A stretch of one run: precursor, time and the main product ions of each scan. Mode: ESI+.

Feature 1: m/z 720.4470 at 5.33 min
184.0727 14
461.7905 4
500.4843 9
518.4881 10
621.3449 100
690.9908 9
720.4429 56

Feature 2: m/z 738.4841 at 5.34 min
86.0969 1
88.1137 6
118.1249 4
184.0745 10
185.0757 4
239.2337 1
263.2389 1
281.2451 1
348.2904 1
540.4664 1
540.4788 6
541.4846 1
621.3483 2
623.4891 1
664.4796 4
679.4572 1
680.4877 1
680.5185 2
685.5098 2
703.4916 1
721.5158 2
721.5432 1
723.5467 5
738.4854 100

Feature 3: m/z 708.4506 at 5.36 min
88.1137 11
259.2085 2
495.4890 2
519.4889 1
524.5031 4
525.5041 14
593.5291 2
621.3452 10
621.3699 2
648.4800 3
649.4946 29
706.1800 2
708.4452 100

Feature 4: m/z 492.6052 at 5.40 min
60.0819 5
100.1114 7
102.1287 76
149.0219 8
165.0853 6
195.1129 19
251.0455 9
251.0555 5
307.1120 53
363.1664 65
363.1988 6
419.2073 6
419.2410 28
429.3746 100
475.2942 86
475.3187 10

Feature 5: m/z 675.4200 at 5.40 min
184.0730 100
675.4205 51

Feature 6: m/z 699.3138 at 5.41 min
119.0847 9
120.0843 7
184.0733 58
494.4977 10
515.4519 10
515.5032 10
516.4664 36
540.4737 11
638.4380 19
639.1503 23
639.1818 8
640.4592 100
654.4416 35
654.4661 39
675.5479 84
697.4997 6
697.5275 46

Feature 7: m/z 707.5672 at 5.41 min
494.4975 1
500.4750 1
518.4971 1
524.5028 13
648.4913 21
707.5662 100

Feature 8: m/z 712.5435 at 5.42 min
184.0738 32
540.4777 21
653.4680 5
664.4677 28
701.4863 5
701.5579 100
702.5593 10

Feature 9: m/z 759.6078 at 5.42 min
184.0729 36
701.5578 100

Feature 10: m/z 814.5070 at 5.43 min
184.0735 5
185.0830 2
220.1829 1
459.1923 3
516.2485 2
518.2674 15
625.5255 19
695.4252 2
723.5162 1
723.5482 4
754.4744 6
756.5480 3
796.5984 3
796.6279 1
797.5342 5
814.5070 100

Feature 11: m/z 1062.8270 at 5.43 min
184.0745 15
540.4707 5
616.1776 24
617.1829 5
664.4666 23
665.4684 5
701.5552 72
702.5483 19
702.5955 5
723.5375 100
724.5406 34
1062.8165 95

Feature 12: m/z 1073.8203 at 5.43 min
540.4712 5
664.4629 14
723.5413 100
724.5398 9
1073.8119 33

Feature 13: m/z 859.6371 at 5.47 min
413.2646 100
469.3636 17

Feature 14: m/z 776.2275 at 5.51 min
184.0726 8
185.0745 2
223.0626 4
266.9990 5
281.0509 14
297.0822 6
341.0200 12
355.0701 33
371.1013 33
389.1119 2
415.0415 2
429.0881 17
445.1212 18
503.1065 12
519.1346 2
593.4517 7
617.1932 2
717.4410 9
723.5320 3
741.1938 14
776.2327 100

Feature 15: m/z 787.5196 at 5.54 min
184.0728 14
185.0775 2
219.1744 2
220.1740 1
221.1776 1
311.3194 1
444.2190 3
503.2873 2
601.5162 1
602.5249 1
638.4009 1
646.4894 4
646.5206 1
668.4505 1
704.5039 1
728.4303 1
728.4538 1
769.5549 2
769.6089 1
770.5439 1
787.5226 100

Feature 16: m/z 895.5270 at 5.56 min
111.0540 1
111.0939 2
184.0725 5
283.0118 3
283.0216 3
536.5083 1
551.3464 2
613.5174 1
635.4998 8
635.5240 1
651.4477 1
780.5181 1
780.5513 4
780.5703 1
807.4977 5
807.5577 3
808.5670 11
878.5891 5
895.5295 100

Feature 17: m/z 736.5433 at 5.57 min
184.0716 12
595.4733 26
723.5347 1
736.5448 100

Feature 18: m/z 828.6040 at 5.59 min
184.0733 25
810.5966 100

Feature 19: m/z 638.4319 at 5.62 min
88.1138 22
279.1105 3
453.1185 4
509.1876 14
565.2438 9
621.3038 68
638.4329 100

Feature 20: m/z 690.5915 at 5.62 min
184.0737 100
185.0766 22
672.5521 5

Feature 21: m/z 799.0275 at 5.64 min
149.0209 8
184.0725 100
185.0834 35
391.2826 57
689.5640 25
740.4818 66
768.0019 36
780.5596 27
781.5418 9
796.5538 18

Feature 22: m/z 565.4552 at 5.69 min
59.0635 17
429.3733 15
489.3923 49
505.4343 3
565.4575 100

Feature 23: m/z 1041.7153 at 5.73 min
502.4880 5
520.5117 31
538.5152 10
682.5621 7
753.5297 7
844.6192 8
862.6366 10
980.4352 5
1006.6564 52
1024.6740 100
1041.7261 16

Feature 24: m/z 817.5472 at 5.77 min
179.1061 4
184.0727 15
219.1736 24
688.3929 6
730.5365 100
744.4576 6
817.5401 93

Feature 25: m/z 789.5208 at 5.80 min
184.0722 17
730.5359 8
731.5390 100
789.5295 13

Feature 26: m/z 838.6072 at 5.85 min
184.0733 12
780.5528 100
838.6071 37

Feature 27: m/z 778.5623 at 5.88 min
146.9812 8
184.0731 8
573.4863 17
595.4673 83
719.4606 100

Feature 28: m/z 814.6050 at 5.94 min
184.0730 14
756.5520 100
814.6042 24

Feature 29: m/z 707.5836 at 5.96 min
184.0727 18
185.0759 9
186.0772 13
187.0797 4
188.0785 1
689.5847 1
704.5762 1
707.5850 100

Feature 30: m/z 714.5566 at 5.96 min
184.0727 42
542.4910 19
573.4883 40
666.4836 34
703.5756 100
704.5793 15
714.5466 44

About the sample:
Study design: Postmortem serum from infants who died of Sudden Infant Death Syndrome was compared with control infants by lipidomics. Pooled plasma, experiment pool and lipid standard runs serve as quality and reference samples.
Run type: pooled QC
Method: positive mode
Title: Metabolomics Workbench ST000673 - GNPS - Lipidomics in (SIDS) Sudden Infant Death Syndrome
